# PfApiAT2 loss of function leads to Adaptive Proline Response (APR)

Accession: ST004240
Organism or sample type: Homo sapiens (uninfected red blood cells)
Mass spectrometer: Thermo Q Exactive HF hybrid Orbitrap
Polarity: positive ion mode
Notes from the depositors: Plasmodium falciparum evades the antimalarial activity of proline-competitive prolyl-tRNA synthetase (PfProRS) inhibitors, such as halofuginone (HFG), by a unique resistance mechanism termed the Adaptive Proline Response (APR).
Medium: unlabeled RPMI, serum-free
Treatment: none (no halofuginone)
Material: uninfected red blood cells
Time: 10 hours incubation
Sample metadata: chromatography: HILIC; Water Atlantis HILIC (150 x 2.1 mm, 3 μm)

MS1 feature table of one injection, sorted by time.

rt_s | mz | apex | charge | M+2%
853 | 794.733 | 2.0e5 | - | -
853 | 796.787 | 3.4e5 | - | -
853 | 797.472 | 3.2e5 | - | -
853 | 722.238 | 2.9e5 | - | -
853 | 794.945 | 2.2e5 | - | -
853 | 658.521 | 2.2e5 | - | -
853 | 759.497 | 2.0e5 | - | -
853 | 798.527 | 2.9e5 | 1 | -
853 | 799.051 | 1.9e5 | - | -
854 | 758.398 | 4.6e5 | - | -
854 | 798.156 | 4.0e5 | - | -
854 | 798.262 | 3.2e5 | - | -
854 | 688.773 | 2.7e5 | 1 | -
855 | 721.524 | 5.0e5 | 1 | -
855 | 758.546 | 2.9e5 | - | -
855 | 794.839 | 2.5e5 | - | -
855 | 689.589 | 2.4e5 | - | -
855 | 794.519 | 2.4e5 | - | -
855 | 755.148 | 1.9e5 | - | -
855 | 722.332 | 3.1e5 | - | -
855 | 794.574 | 2.2e5 | - | -
855 | 798.104 | 2.9e5 | 1 | -
855 | 798.838 | 2.3e5 | - | -
855 | 759.697 | 2.0e5 | 2 | -
855 | 759.294 | 2.7e5 | - | -
855 | 722.141 | 2.6e5 | - | -
856 | 797.209 | 1.6e6 | - | -
856 | 758.698 | 2.1e5 | - | -
856 | 756.397 | 2.0e5 | - | -
856 | 797.527 | 3.4e5 | - | -
856 | 658.695 | 2.0e5 | - | -
856 | 721.428 | 1.1e6 | 1 | -
856 | 721.381 | 9.2e5 | - | -
856 | 757.099 | 7.5e5 | - | -
856 | 797.997 | 2.6e5 | - | -
856 | 215.089 | 2.5e5 | - | -
856 | 796.209 | 2.4e5 | - | -
856 | 798.419 | 3.1e5 | - | -
857 | 688.547 | 4.8e5 | - | -
857 | 799.419 | 4.0e5 | - | -
